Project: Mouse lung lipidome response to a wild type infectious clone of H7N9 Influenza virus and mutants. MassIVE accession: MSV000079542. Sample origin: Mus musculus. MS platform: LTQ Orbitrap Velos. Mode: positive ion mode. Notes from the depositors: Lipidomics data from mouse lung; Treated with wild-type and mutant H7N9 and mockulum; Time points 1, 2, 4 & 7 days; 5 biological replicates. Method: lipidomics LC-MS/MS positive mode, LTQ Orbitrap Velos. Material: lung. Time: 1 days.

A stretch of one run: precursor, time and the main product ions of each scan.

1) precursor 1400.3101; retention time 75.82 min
```text
381.2926   13.8
434.4313   17.5
505.1638   9.8
532.4643   12.9
543.6215   8.3
578.6604   20.7
719.8364   15.0
722.8835   16.0
756.8025   12.2
817.8129   14.5
851.2904   10.1
894.6541   15.7
920.9006   24.4
936.2754   20.0
940.0485   14.7
996.5892   13.4
1035.0055   11.4
1059.9380   17.9
1069.1617   18.7
1092.1652   26.4
1107.0824   11.4
1137.1960   20.8
1146.9772   14.3
1148.3231   21.7
1257.0576   17.8
1296.6632   11.1
1298.5734   19.3
1312.4261   19.8
1330.6664   16.8
1339.4548   19.7
1342.3193   50.8
1344.5710   20.3
1362.4382   15.2
1382.5505   100.0
1383.3824   74.9
1384.4475   19.9
```

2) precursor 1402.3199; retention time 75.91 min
```text
444.4850   12.6
614.6342   7.3
627.7766   4.0
820.7358   7.0
835.7615   7.1
857.8593   3.9
860.8672   11.3
903.9462   7.5
929.9250   7.4
963.8193   8.0
966.8947   6.9
970.7018   14.6
1051.1577   6.7
1082.1707   15.3
1093.6438   7.6
1150.6761   5.0
1169.3787   12.0
1216.2926   10.9
1226.6407   9.7
1229.2227   7.4
1272.5547   29.6
1275.5554   15.3
1313.5826   19.1
1342.3595   50.8
1344.2736   17.0
1347.5370   15.1
1354.9125   12.4
1356.4937   20.0
1360.5398   10.8
1383.6836   16.2
1384.3960   100.0
1385.4763   30.0
```

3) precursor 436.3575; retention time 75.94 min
```text
100.0787   60.0
322.8759   4.1
324.6503   4.0
376.2743   4.2
391.2588   100.0
417.3676   5.0
418.3237   19.6
419.2867   8.6
```

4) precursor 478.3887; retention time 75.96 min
```text
433.3056   100.0
460.3305   18.1
461.2133   11.4
```

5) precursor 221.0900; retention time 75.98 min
```text
102.9521   3.3
104.9678   9.1
116.9677   5.8
118.9834   77.9
132.9989   4.6
161.0300   50.5
179.0406   17.2
221.0870   100.0
```

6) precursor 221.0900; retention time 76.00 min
```text
99.1389   3.4
109.0990   3.5
119.0901   5.3
123.0590   7.7
125.0593   6.2
133.0668   3.1
135.0529   3.1
137.1441   14.3
147.1674   6.0
149.0827   5.7
151.1659   7.1
153.1693   3.2
159.1497   5.4
161.0800   49.5
163.0416   16.4
164.1777   4.7
165.1863   21.3
175.1634   10.3
177.1977   6.9
179.1025   11.1
193.1346   14.5
202.2266   3.3
203.1472   100.0
204.1478   13.6
```

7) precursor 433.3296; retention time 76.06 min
```text
85.0805   27.9
99.0599   16.3
127.0433   56.8
141.0510   61.9
148.9071   14.7
209.0106   3.5
210.9719   3.8
275.0586   93.9
289.0580   100.0
293.1078   29.4
307.1354   22.6
318.8839   6.9
320.8945   33.6
321.8452   3.0
322.8609   24.0
373.2515   3.1
415.3416   16.9
416.2327   7.9
```

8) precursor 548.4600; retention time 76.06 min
```text
95.0854   3.7
100.1117   100.0
101.1151   11.3
109.1007   4.4
123.1166   3.9
133.0856   3.1
306.1401   4.3
```

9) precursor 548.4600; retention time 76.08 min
```text
115.0921   4.4
123.0694   5.9
211.1203   7.1
221.2291   6.4
237.2624   4.0
283.2950   3.9
295.2591   5.3
305.1106   20.0
306.1850   16.2
307.2738   5.0
413.0052   4.8
417.4843   7.3
418.4644   18.0
431.4643   6.8
448.4211   30.3
449.4458   75.5
461.5184   4.6
470.5478   4.3
474.6997   8.2
485.5056   5.3
488.3330   18.4
489.5809   12.1
490.4682   13.4
491.5952   3.9
493.3265   5.8
495.4237   4.5
502.6726   6.0
503.5021   9.5
505.5203   7.8
506.5930   8.0
512.4825   18.1
513.4899   17.9
520.5808   4.4
529.8447   26.0
530.5861   100.0
531.4511   68.2
```

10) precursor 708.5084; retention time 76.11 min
```text
100.1119   5.9
184.0727   4.9
439.2009   21.5
495.2638   100.0
551.3257   41.7
607.3871   8.2
```

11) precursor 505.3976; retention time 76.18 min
```text
111.0670   4.8
123.0982   5.7
181.0435   3.9
191.1398   3.5
193.2445   5.4
207.0704   10.1
235.2010   3.4
239.1795   5.5
254.8461   5.1
282.1354   6.1
317.2350   3.4
370.3434   5.7
385.3051   5.3
393.3496   4.5
401.3643   4.2
405.4245   4.3
406.4490   6.3
407.4370   6.9
417.3291   3.7
427.2100   4.2
431.3767   4.4
445.3271   15.7
446.3022   5.8
447.3448   20.3
448.3272   6.2
449.4582   6.7
455.4691   3.6
459.4149   11.0
460.3924   12.2
461.3294   3.4
469.4438   9.5
478.4669   4.1
487.4255   100.0
488.3788   21.6
489.4499   5.3
497.1379   10.3
```

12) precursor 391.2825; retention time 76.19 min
```text
113.0854   32.3
148.9735   98.8
167.0208   20.7
261.0250   21.7
279.1501   100.0
373.3520   11.7
```

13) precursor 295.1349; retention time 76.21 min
```text
109.0592   3.5
123.0352   5.2
137.0489   5.8
138.9757   3.1
149.1654   9.7
151.1336   3.7
157.1695   4.3
165.0638   4.6
177.1453   3.8
179.1567   3.1
181.1421   3.1
193.1971   4.0
207.0334   16.5
225.0977   3.5
235.0829   18.0
237.0850   65.4
238.1194   4.1
249.2038   7.3
252.2611   3.2
253.1374   8.0
259.2816   10.6
267.2806   5.6
277.1999   100.0
278.1030   11.8
```

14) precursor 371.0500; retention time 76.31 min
```text
128.9820   12.0
147.0529   8.6
194.9435   15.2
241.0626   11.1
259.1059   31.5
283.0849   3.7
294.9472   7.7
309.2828   3.0
311.0747   7.0
325.2600   3.0
328.9347   57.6
352.2141   6.5
353.1186   20.2
354.1618   4.6
355.0357   100.0
```

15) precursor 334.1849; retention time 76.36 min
```text
97.1246   28.1
99.0222   15.9
101.0470   44.7
109.0272   19.3
111.0978   17.4
113.1022   34.6
115.0936   20.3
123.0590   20.5
127.0351   5.0
129.0906   6.2
131.1153   10.5
137.0538   5.2
141.0457   11.1
148.9622   21.4
151.1421   9.6
155.1319   12.6
157.0589   8.8
167.0173   22.9
169.0277   28.7
171.0375   33.4
199.1449   5.3
204.0514   13.1
241.0703   6.4
257.1720   15.1
262.2418   5.2
271.2627   14.6
273.9630   21.6
275.0226   6.0
276.2016   5.8
278.1581   6.5
281.1649   6.2
289.1972   21.0
291.1966   6.6
299.1191   19.4
316.2244   60.5
317.1044   100.0
```

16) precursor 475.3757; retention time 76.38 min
```text
113.0894   12.0
141.1176   13.4
148.9803   4.5
155.1206   14.3
167.1641   3.5
169.0857   10.7
195.0196   5.9
237.0301   9.2
238.0300   10.6
239.0696   7.9
285.0830   5.7
289.0378   29.9
295.0759   3.5
303.2708   9.3
307.2187   18.6
313.2509   3.4
317.2371   15.7
321.2240   8.7
335.2434   10.6
345.2002   4.6
349.3136   3.5
363.1710   21.4
387.1317   6.3
389.1269   3.9
401.2270   4.0
403.2739   3.3
415.3251   7.6
416.6969   3.5
417.4161   10.0
419.2221   100.0
420.0509   3.5
431.3357   3.5
433.2667   6.3
439.3923   6.2
457.3075   93.4
458.3567   13.3
```

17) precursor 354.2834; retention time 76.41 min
```text
103.0729   100.0
175.0681   73.1
337.2535   28.7
```

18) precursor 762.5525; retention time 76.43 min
```text
100.1118   100.0
184.0725   69.0
495.2641   7.8
551.3260   15.5
607.3889   10.7
```

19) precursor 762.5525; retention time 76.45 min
```text
184.0283   14.0
607.4574   8.2
663.4894   100.0
744.8103   6.1
```

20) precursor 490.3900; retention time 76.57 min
```text
109.0558   5.5
123.1285   4.5
148.9054   4.8
165.1617   3.2
181.0586   3.9
195.0761   3.8
219.0892   3.9
290.1197   4.0
307.2627   5.4
308.1785   3.4
318.2923   3.8
339.2312   3.4
350.3460   5.6
360.2969   9.3
373.3291   3.3
391.2253   100.0
402.3020   4.8
403.4018   3.3
404.3455   4.3
412.2821   3.8
414.3401   3.5
416.3319   4.4
427.3311   15.2
430.3144   16.5
432.3744   12.3
433.7504   3.8
444.5172   8.1
445.3838   40.7
448.4559   4.2
450.0668   4.0
454.3487   10.2
455.2824   16.5
471.6534   12.8
472.3665   91.9
473.4414   57.8
482.0640   4.6
```

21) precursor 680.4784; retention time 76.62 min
```text
100.1117   87.7
116.9853   5.6
137.8222   6.7
153.9214   5.5
160.1337   8.2
210.7698   6.8
311.2889   6.0
444.9071   6.0
445.8944   7.2
493.2531   6.6
494.2487   12.2
496.2668   14.9
512.2638   13.2
549.3077   18.2
550.3146   91.6
552.3204   7.3
568.3259   9.8
606.3758   100.0
662.4367   39.9
```

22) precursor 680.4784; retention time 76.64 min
```text
606.5818   4.9
608.4937   4.4
617.7346   3.3
620.5322   7.2
622.5367   6.5
623.4304   6.5
624.4858   24.4
635.6025   3.4
644.4903   4.8
645.5342   3.2
662.4781   100.0
663.5587   18.9
```

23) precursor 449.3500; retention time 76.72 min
```text
85.1152   24.1
99.1260   21.2
100.0887   10.2
101.0239   3.6
123.1283   3.1
141.1116   81.6
142.1435   63.4
143.1477   20.5
149.0840   7.8
150.0446   3.1
151.1300   3.1
235.1528   3.6
289.1813   42.4
290.1711   95.2
291.1567   100.0
307.2023   8.3
308.2559   24.9
309.1824   35.9
375.4483   5.0
389.3202   13.5
391.4427   6.8
392.7264   4.2
403.4024   3.4
404.3713   5.9
413.4224   5.3
431.4206   78.1
432.3228   13.8
433.1830   8.6
```

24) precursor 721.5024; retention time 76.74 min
```text
184.0896   22.8
195.0505   5.6
324.3221   6.0
465.4873   10.9
477.4941   6.8
485.4135   9.9
491.5617   10.2
499.4801   6.2
507.5423   8.5
527.5540   6.8
533.3937   9.4
537.5446   10.4
577.5763   5.7
578.6934   7.5
591.3731   9.2
597.6531   5.9
613.9116   7.6
622.5598   8.4
623.6535   6.8
633.6288   10.0
643.6285   8.0
644.6948   7.2
647.5641   13.6
659.6619   5.9
660.8854   5.4
661.5200   31.1
663.5688   17.5
665.5533   8.7
675.8176   10.6
676.8969   13.5
678.5570   5.4
679.7424   7.6
685.9136   14.7
691.5258   5.4
703.6978   100.0
704.6830   20.6
```

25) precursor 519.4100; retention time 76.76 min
```text
123.1071   3.4
151.1080   3.1
267.1540   3.0
281.1410   4.1
313.2468   6.2
327.3246   5.2
387.1339   5.0
389.2684   6.6
403.3803   3.6
417.1727   4.4
419.4099   4.5
420.4363   11.0
425.3859   4.3
431.4380   3.4
435.3842   3.7
443.4759   5.2
445.4348   9.1
458.5189   3.6
459.4149   18.9
461.2146   17.2
462.4395   6.1
463.3012   4.4
464.3428   3.6
473.3438   3.5
474.3225   8.8
475.3619   5.1
477.5011   3.4
483.5096   10.2
484.4344   7.1
491.5694   3.1
500.5265   16.3
501.4766   100.0
502.4375   14.5
503.1996   5.5
511.0813   6.1
```

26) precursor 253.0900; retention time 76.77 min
```text
100.1119   6.8
108.9262   43.2
109.1009   3.1
116.9677   4.8
126.9366   11.0
132.9625   15.2
150.9727   4.3
168.9833   100.0
195.0349   7.6
211.0299   21.6
235.1667   3.7
```

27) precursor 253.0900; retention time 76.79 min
```text
123.0073   3.5
137.0381   3.1
151.1050   5.4
168.8910   8.8
175.1153   4.3
177.0396   3.3
179.0751   3.3
193.0201   16.4
195.0091   22.8
197.1589   3.7
207.1689   6.3
210.9923   100.0
217.1126   13.0
235.1136   58.7
236.1333   5.1
```

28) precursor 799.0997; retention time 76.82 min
```text
92.8876   4.5
100.1117   16.8
111.9105   4.9
116.1086   4.6
133.0678   4.5
184.0725   100.0
185.0744   7.7
207.9018   4.3
230.8413   5.1
257.0663   5.1
263.8812   5.0
269.7314   5.2
314.9204   7.4
378.9605   5.4
429.0635   37.7
438.2792   5.0
533.3972   4.8
615.1623   4.7
631.5861   4.9
673.6320   4.8
789.9841   5.3
```

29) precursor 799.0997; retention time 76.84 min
```text
183.9804   28.2
184.9723   6.2
429.0269   15.0
517.4609   7.9
524.6219   6.6
529.5745   6.3
537.6176   9.6
543.5264   9.3
547.4344   10.2
553.3223   7.2
616.8729   6.1
657.6444   12.9
658.8092   8.1
663.3025   7.5
681.4662   7.7
686.6335   7.0
699.6238   8.8
711.6545   13.3
725.4678   8.1
736.9558   11.9
737.7114   7.0
738.7728   21.3
739.6482   70.5
740.6257   36.1
741.5309   6.3
753.8387   7.4
755.7114   7.0
756.6516   6.5
762.7446   11.0
763.7587   11.2
764.7628   8.2
765.5790   7.5
769.9993   13.7
780.6860   85.8
781.7471   100.0
782.7018   14.2
```

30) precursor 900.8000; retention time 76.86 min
```text
599.5621   5.1
601.5895   100.0
602.4978   3.6
603.6096   38.7
865.8723   5.4
883.2709   7.7
883.8883   47.6
```

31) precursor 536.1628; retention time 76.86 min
```text
100.1119   9.6
147.0652   4.0
149.0442   66.3
167.0546   16.0
221.0834   11.8
223.0625   8.7
225.0420   10.0
239.0941   5.8
281.0500   68.7
283.0281   3.2
299.0606   100.0
326.9637   8.4
341.0164   7.7
344.9748   35.1
359.0270   13.2
415.0348   12.4
417.8555   6.1
```

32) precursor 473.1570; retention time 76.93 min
```text
100.1117   4.6
103.0750   11.0
116.9677   18.6
195.0350   100.0
237.0817   33.7
361.1564   7.4
417.2174   12.1
```

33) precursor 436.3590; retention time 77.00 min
```text
100.1066   52.2
323.0125   3.4
337.2953   3.4
376.3130   4.0
390.4413   5.7
391.2818   100.0
417.3747   3.1
418.3134   18.4
419.3520   6.4
```

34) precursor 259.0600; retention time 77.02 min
```text
123.1160   9.2
127.0456   7.6
142.0961   3.9
147.1433   6.3
156.9861   14.0
159.1197   6.4
161.0981   8.0
163.1021   3.9
165.0265   7.0
168.1148   3.3
169.1720   5.0
175.0849   10.5
181.0311   3.4
183.2109   3.6
185.1890   18.2
190.2454   4.5
197.8940   7.7
199.0874   35.8
201.1109   41.1
203.0600   24.8
213.0646   7.3
214.1006   5.0
215.2313   9.9
216.0331   8.6
217.0764   35.2
223.0053   6.9
224.0669   4.5
227.2767   4.6
230.2755   5.3
241.1806   100.0
242.1581   45.9
```

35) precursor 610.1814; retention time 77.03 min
```text
100.1118   6.3
149.0443   16.2
221.0836   25.4
239.0941   13.0
266.9981   4.3
281.0501   13.4
283.2625   6.7
285.0086   28.8
299.0608   19.0
344.9741   4.3
355.0687   100.0
400.9837   10.2
415.0352   9.4
418.9933   6.2
```

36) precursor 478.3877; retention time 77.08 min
```text
418.3227   3.1
420.2745   4.1
432.1476   3.7
433.3048   100.0
460.4707   24.3
461.3285   15.2
478.3835   16.8
```

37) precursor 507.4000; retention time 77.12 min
```text
419.3792   4.5
433.4592   3.4
447.3531   10.0
448.4453   6.3
449.3700   9.9
450.0728   6.7
461.4443   20.0
462.3994   100.0
471.4733   9.1
488.6740   5.5
489.4789   62.3
490.4276   6.9
```

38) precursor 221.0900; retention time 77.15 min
```text
102.9521   1.3
104.9678   3.1
116.9677   2.4
118.9834   32.3
132.9988   2.2
136.9939   1.0
161.0300   29.9
179.0406   8.6
221.0871   100.0
```

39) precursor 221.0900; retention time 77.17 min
```text
118.9621   3.6
121.1351   4.8
123.1253   4.4
133.0924   3.6
135.1310   7.3
147.0464   4.8
149.1285   7.2
160.9262   45.5
163.0404   29.5
165.1338   13.1
175.0625   13.5
177.1175   5.9
179.0827   9.7
180.0285   6.5
185.1914   3.4
186.1006   3.3
193.1512   13.7
203.0933   100.0
203.9840   10.1
```

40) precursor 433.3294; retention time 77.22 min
```text
85.0911   33.2
127.0690   63.2
141.0665   61.7
148.9658   22.4
208.9821   3.5
210.9358   4.3
275.0646   100.0
289.1021   88.9
293.1351   29.6
307.1649   23.3
318.9383   6.5
320.9113   49.2
321.8880   3.3
322.9047   34.8
345.1448   4.3
373.2824   6.0
375.2507   5.1
414.3423   3.1
415.3567   20.5
416.2452   5.6
```
